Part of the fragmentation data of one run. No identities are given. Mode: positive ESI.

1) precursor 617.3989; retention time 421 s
strong (>30%): 617.3917
medium (5-30%): 89.0632 133.0903 177.1183 247.2138 614.3826 614.8850
weak (<5%): 121.0689 144.0817 147.0856 291.2412 407.2175 451.2458 615.3869

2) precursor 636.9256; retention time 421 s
strong (>30%): 89.0632 121.0685 133.0905 144.0826 177.1181 247.2143 291.2417
medium (5-30%): 102.0712 124.0847 147.0857 165.0971 166.0957 407.2197 451.2451

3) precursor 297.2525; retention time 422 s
strong (>30%): 81.0731 95.0887 169.1280
medium (5-30%): 67.0579 79.0576 93.0736 107.0894 109.1054 119.0896 121.1055 127.1166 135.1212 155.1481 170.1312

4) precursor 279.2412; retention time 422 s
strong (>30%): 81.0728 95.0891 109.1052 149.0277 169.1282
medium (5-30%): 67.0582 79.0570 91.0558 93.0719 105.0739 107.0906 121.1060 135.1233 149.1392

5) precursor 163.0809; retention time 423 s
strong (>30%): 95.0519 105.0389
medium (5-30%): 77.0422 105.0164 106.0389 106.0517 163.0805
weak (<5%): 78.0444

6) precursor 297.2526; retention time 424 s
strong (>30%): 81.0734 95.0891 169.1281 183.1440
medium (5-30%): 67.0580 93.0736 107.0898 109.1052 121.1056 135.1213 155.1484 169.1643 170.1310 251.2449

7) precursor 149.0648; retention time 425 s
strong (>30%): 105.0378
medium (5-30%): 77.0413 95.0531 96.0578 106.0508 149.0670

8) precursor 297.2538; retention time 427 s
strong (>30%): 81.0732 93.0740 95.0892 107.0897 109.1054 135.1219 153.1332 183.1452
medium (5-30%): 69.0734 83.0888 97.0694 121.1055 169.1649 251.2460

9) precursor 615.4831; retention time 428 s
strong (>30%): 319.2368
medium (5-30%): 320.2398
weak (<5%): 89.0634 133.0913

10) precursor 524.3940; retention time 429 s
strong (>30%): 184.0813
medium (5-30%): 104.1116 125.0050 185.0839 341.3194 524.3942
weak (<5%): 86.1006 506.3825

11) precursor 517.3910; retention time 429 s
strong (>30%): 517.3945
medium (5-30%): 133.0924
weak (<5%): 85.1055 89.0638 121.0698 144.0829 177.1212 247.2129 251.0915 275.1224 449.1897 451.2458 515.3452 515.3854

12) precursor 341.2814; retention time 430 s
strong (>30%): 105.0383 163.0826 341.2817
medium (5-30%): 339.2416
weak (<5%): 95.0518 106.0415

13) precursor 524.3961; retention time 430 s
strong (>30%): 184.0820
medium (5-30%): 104.1120 125.0053 185.0855 341.3218 524.3970
weak (<5%): 86.1009 258.1228 506.3852 521.3370

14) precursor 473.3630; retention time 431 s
strong (>30%): 473.3676
medium (5-30%): 89.0643 133.0916
weak (<5%): 149.0652 177.1231 221.0538 239.0674 251.0929 353.2198 381.3297 419.2474 427.3380 450.2965 471.3174

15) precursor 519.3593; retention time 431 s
strong (>30%): 184.0815 517.3958 519.3588
medium (5-30%): 104.1124 133.0918 516.3508 516.8502
weak (<5%): 85.1041 89.0647 125.0049 177.1206

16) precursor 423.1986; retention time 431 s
strong (>30%): 301.1551 423.1978
medium (5-30%): 302.1570 339.2352 353.2163 357.2444 371.2288 420.2996 421.3033
weak (<5%): 89.0631 95.0902 163.0850 180.9988 274.1900

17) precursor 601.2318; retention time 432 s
strong (>30%): 601.2316
medium (5-30%): 233.0892 265.2653 283.2766 381.1123 382.1161 479.1882
weak (<5%): 89.0645 133.0924 177.1205 234.0924 247.2545 341.3216 599.3802

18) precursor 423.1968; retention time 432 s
strong (>30%): 301.1543 423.1985
medium (5-30%): 180.9972 302.1559 339.2343 353.2113 371.2274 420.3011
weak (<5%): 85.1065 89.0628 274.1897 357.2484 372.2208 421.3026

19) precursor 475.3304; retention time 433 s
strong (>30%): 472.3192 473.3667 475.3282
medium (5-30%): 89.0654 133.0916 177.1190 472.8216
weak (<5%): 71.0889 85.1065 102.0723 233.0805 251.0913 277.1132 450.3080

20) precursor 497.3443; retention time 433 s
strong (>30%): 497.3424
medium (5-30%): 89.0640 133.0919 177.1196 494.3343 494.8352 495.3354
weak (<5%): 102.0711 144.0831 184.0817 241.2273 289.1688 472.3190 495.6502

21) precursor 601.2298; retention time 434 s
strong (>30%): 601.2297
medium (5-30%): 233.0877 381.1102 479.1883
weak (<5%): 89.0640 133.0920 149.0649 177.1195 234.0921 365.1516 382.1132 421.1435 480.1912 599.3821

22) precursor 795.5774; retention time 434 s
strong (>30%): 795.5778
weak (<5%): 89.0630 133.0907 177.1188 792.6313 793.5580

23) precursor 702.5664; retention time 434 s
strong (>30%): 89.0639 133.0914 177.1195 685.5390 702.5657
medium (5-30%): 85.1056 99.1201 113.1372 221.1488 271.2750 315.3029 365.1538 503.3231 686.5400

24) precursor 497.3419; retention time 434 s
strong (>30%): 497.3408
medium (5-30%): 89.0639 133.0911 494.3329 494.8348 495.3313
weak (<5%): 144.0839 177.1214 184.0804 241.2255 251.0934 277.1061 289.1736 472.3146

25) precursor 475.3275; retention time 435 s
strong (>30%): 472.3165 473.3650 475.3265
medium (5-30%): 89.0633 133.0919 472.8210
weak (<5%): 85.1058 144.0824 177.1213 251.0890 277.1093 450.3020

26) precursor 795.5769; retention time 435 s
strong (>30%): 795.5771
weak (<5%): 133.0910 177.1197 792.6299 793.5082 793.5643

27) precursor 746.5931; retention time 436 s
strong (>30%): 89.0636 133.0914 177.1197 746.5933
medium (5-30%): 85.1055 113.1370 117.0955 127.1539 221.1469 265.1758 315.3026 547.3537 729.5663 730.5664

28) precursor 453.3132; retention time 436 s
strong (>30%): 450.3033 450.8036 453.3120
medium (5-30%): 89.0643 133.0914 177.1184 241.2271 251.0910 277.1062 428.2898 451.3088
weak (<5%): 85.1045 102.0744 251.0648

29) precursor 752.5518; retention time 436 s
strong (>30%): 752.5524
weak (<5%): 749.5345

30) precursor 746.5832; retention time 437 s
strong (>30%): 89.0625 133.0894 177.1170 746.5823
medium (5-30%): 85.1040 87.0465 117.0945 127.1513 221.1443 265.1697 271.2712 315.2978 729.5568 730.5581

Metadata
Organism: Homo sapiens
MS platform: maXis
Preparation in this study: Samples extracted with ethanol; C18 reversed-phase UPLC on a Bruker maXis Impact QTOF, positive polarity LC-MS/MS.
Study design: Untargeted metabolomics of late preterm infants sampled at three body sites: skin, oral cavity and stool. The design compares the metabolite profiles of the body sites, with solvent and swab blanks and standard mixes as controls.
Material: feces
Method: C18 RP-UPLC maXis Impact positive mode
Clinical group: healthy late preterm infant
